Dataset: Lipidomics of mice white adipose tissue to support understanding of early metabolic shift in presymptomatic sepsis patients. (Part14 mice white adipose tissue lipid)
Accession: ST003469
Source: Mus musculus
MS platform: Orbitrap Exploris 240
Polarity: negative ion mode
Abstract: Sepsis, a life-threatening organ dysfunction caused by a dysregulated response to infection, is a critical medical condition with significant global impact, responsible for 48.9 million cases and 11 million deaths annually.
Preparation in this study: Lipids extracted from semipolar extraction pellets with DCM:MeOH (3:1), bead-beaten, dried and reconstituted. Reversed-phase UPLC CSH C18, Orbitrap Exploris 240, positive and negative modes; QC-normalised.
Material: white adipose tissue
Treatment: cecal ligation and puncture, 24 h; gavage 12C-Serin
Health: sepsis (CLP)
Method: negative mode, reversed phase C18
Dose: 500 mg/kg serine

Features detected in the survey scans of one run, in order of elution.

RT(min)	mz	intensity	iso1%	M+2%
0.53	341.913	1.8e5	-	-
0.53	223.839	1.5e5	-	-
0.54	257.819	4.8e5	-	-
0.54	255.822	4.7e5	-	-
0.54	200.805	2.7e5	-	-
0.54	203.799	1.8e5	-	-
0.54	259.816	1.8e5	-	-
0.54	339.916	1.8e5	-	-
0.55	202.079	1.0e6	10	-
0.55	216.822	6.0e5	-	-
0.55	224.808	4.6e5	-	-
0.55	203.087	2.9e5	-	-
0.55	221.889	2.7e5	-	-
0.55	219.892	2.3e5	-	-
0.56	228.846	7.8e5	-	-
0.56	242.898	6.8e5	4	67
0.56	230.843	5.0e5	-	-
0.56	265.904	2.3e5	-	-
0.56	206.855	2.2e5	-	-
0.56	278.828	1.9e5	-	-
0.58	217.866	5.4e5	-	-
0.58	219.863	2.3e5	-	-
0.58	203.851	1.9e5	-	-
0.61	207.976	1.4e5	-	-
0.62	291.885	7.8e5	-	-
0.62	293.882	5.4e5	-	-
0.62	327.862	5.1e5	19	87
0.62	301.914	3.4e5	-	-
0.62	337.890	2.5e5	17	78
0.62	331.856	1.7e5	-	-
0.62	327.932	1.4e5	-	-
0.63	331.924	1.1e6	16	8
0.63	339.955	7.6e5	22	12
0.63	224.027	4.6e5	-	-
0.63	282.989	4.5e5	-	-
0.63	330.926	4.3e5	-	-
0.63	242.176	3.7e5	14	-
0.63	228.960	3.3e5	-	-
0.63	230.958	2.8e5	-	-
0.63	369.897	2.5e5	-	-
0.63	497.953	2.3e5	-	-
0.63	403.031	2.1e5	-	-
0.63	301.000	2.0e5	-	-
0.63	312.912	1.7e5	-	-
0.63	479.030	1.6e5	-	-
0.63	352.933	1.6e5	-	-
0.63	373.935	1.5e5	-	-
0.63	303.911	1.5e5	-	-
0.63	461.977	1.5e5	-	-
0.65	291.903	1.3e6	13	26
0.65	459.998	1.0e6	40	24
0.65	535.996	8.0e5	47	28
0.65	283.006	6.2e5	-	-
0.65	385.961	5.3e5	20	-
0.65	225.008	3.5e5	-	-
0.65	254.937	3.2e5	-	-
0.65	421.956	3.1e5	29	59
0.65	255.945	2.9e5	-	-
0.65	342.992	2.8e5	26	-
0.65	355.047	2.4e5	-	-
0.65	241.039	2.4e5	-	-
0.65	419.977	2.1e5	-	-
0.65	297.939	2.0e5	-	-
0.65	290.905	1.9e5	-	-
0.65	387.000	1.7e5	-	-
0.66	282.009	8.7e5	-	-
0.66	225.025	3.2e5	-	-
0.66	349.916	2.4e5	-	-
0.66	325.017	2.3e5	-	-
0.66	253.015	2.2e5	-	-
0.66	431.985	2.0e5	-	-
0.66	265.973	1.6e5	-	-
0.66	431.045	1.6e5	-	-
0.66	297.022	1.5e5	-	-
0.67	319.080	2.8e5	-	-
0.68	327.976	1.9e5	-	-
0.69	610.015	2.4e5	59	-
0.69	341.049	1.8e5	-	-
0.70	210.950	5.6e5	-	-
0.70	299.002	2.0e5	-	-
0.70	534.018	1.8e5	34	-
0.70	225.897	1.7e5	-	-
0.71	300.963	1.1e6	11	71
0.71	439.922	6.2e5	30	83
0.71	256.955	5.0e5	-	-
0.71	401.950	2.9e5	-	-
0.71	407.940	2.4e5	-	-
0.71	426.952	1.9e5	-	-
0.71	433.006	1.9e5	-	-
0.71	230.766	1.7e5	-	-
0.71	411.979	1.7e5	-	-
0.72	684.034	6.5e5	37	-
0.72	323.969	4.5e5	-	-
0.72	325.967	1.9e5	-	-
0.72	317.037	1.7e5	-	-
0.72	447.953	1.5e5	-	-
0.73	298.047	1.2e6	-	-
0.73	374.245	1.0e6	-	-
0.73	299.044	8.6e5	-	-
0.73	609.036	8.1e5	-	-
0.73	209.155	3.3e5	-	-
0.73	351.034	2.8e5	-	-
0.73	267.002	1.8e5	-	-
0.73	353.031	1.4e5	-	-
0.74	420.250	1.2e6	32	-
0.74	433.964	1.1e6	28	17
0.74	203.087	1.0e6	-	-
0.74	381.986	9.3e5	-	-
0.74	574.038	8.3e5	48	-
0.74	538.061	7.2e5	-	-
0.74	315.058	4.8e5	-	-
0.74	540.058	3.9e5	-	-
0.74	373.045	3.4e5	-	-
0.74	203.074	2.7e5	-	-
0.74	493.242	2.7e5	-	-
0.74	488.238	2.6e5	-	-
0.74	253.145	2.5e5	-	-
0.74	427.989	2.4e5	-	-
0.74	378.949	2.1e5	-	-
0.74	339.992	2.0e5	-	-
0.74	387.959	1.8e5	-	-
0.74	490.992	1.7e5	-	-
0.74	382.002	1.6e5	-	-
0.75	576.037	1.1e6	31	-
0.75	423.935	1.0e6	28	48
0.75	321.982	8.3e5	-	-
0.75	405.011	5.9e5	29	-
0.75	226.007	5.7e5	-	-
0.75	338.984	5.7e5	-	-
0.75	227.005	4.0e5	-	-
0.75	502.859	3.7e5	-	-
0.75	434.872	3.6e5	-	-
0.75	322.982	3.1e5	-	-
0.75	384.950	2.4e5	-	-
0.75	375.024	2.3e5	-	-
0.75	201.071	2.1e5	-	-
0.75	404.150	2.1e5	-	-
0.75	476.011	2.0e5	-	-
0.75	429.050	1.8e5	-	-
0.75	465.982	1.8e5	-	-
0.75	382.949	1.6e5	-	-
0.77	371.958	1.2e6	20	-
0.77	240.059	7.4e5	-	-
0.77	327.034	6.4e5	-	-
0.77	459.979	6.2e5	-	-
0.77	610.036	5.7e5	34	-
0.77	241.056	4.9e5	-	-
0.77	339.056	4.0e5	23	-
0.77	329.029	3.7e5	-	-
0.77	310.870	1.8e5	-	-
0.77	369.080	1.8e5	-	-
0.77	227.495	1.7e5	-	-
0.77	593.122	1.4e5	-	-
0.78	265.148	1.2e6	-	-
0.78	449.951	9.2e5	31	44
0.78	328.955	6.8e5	-	-
0.78	377.946	6.7e5	-	-
0.78	396.959	6.1e5	36	-
0.78	307.158	3.7e5	-	-
0.78	371.041	3.7e5	-	-
0.78	386.931	3.0e5	-	-
0.78	400.972	2.6e5	-	-
0.78	329.964	2.4e5	-	-
0.78	382.988	2.0e5	-	-
0.78	632.817	1.8e5	-	-
0.78	390.943	1.7e5	-	-
0.79	367.918	8.8e5	18	-
0.79	399.035	5.5e5	23	-
0.79	451.969	4.5e5	-	-
0.79	361.929	3.6e5	-	-
0.79	423.015	2.8e5	-	-
0.79	398.036	2.7e5	-	-
0.79	330.953	2.3e5	-	-
0.79	441.940	2.2e5	-	-
0.79	444.988	1.4e5	-	-
0.80	297.153	5.9e5	-	-
0.80	570.846	2.3e5	-	-
0.81	513.940	2.8e5	-	-
0.81	772.105	2.5e5	-	-
0.81	230.766	1.7e5	-	-
0.82	603.991	1.2e6	42	86
0.82	818.110	1.1e6	74	52
0.82	399.901	1.0e6	27	-
0.82	371.065	9.7e5	36	14
0.82	285.065	7.7e5	17	-
0.82	415.086	6.7e5	19	-
0.82	391.964	6.3e5	-	-
0.82	401.992	6.0e5	25	-
0.82	413.924	5.7e5	22	-
0.82	612.024	4.9e5	55	-
0.82	622.052	4.8e5	61	-
0.82	283.066	4.1e5	-	-
0.82	469.941	4.0e5	30	42
0.82	434.010	3.3e5	-	-
0.82	461.909	2.9e5	-	-
0.82	232.764	2.8e5	-	-
0.82	444.040	2.5e5	-	-
0.82	469.021	2.4e5	-	-
0.82	445.041	2.1e5	-	-
0.82	277.184	2.0e5	-	-
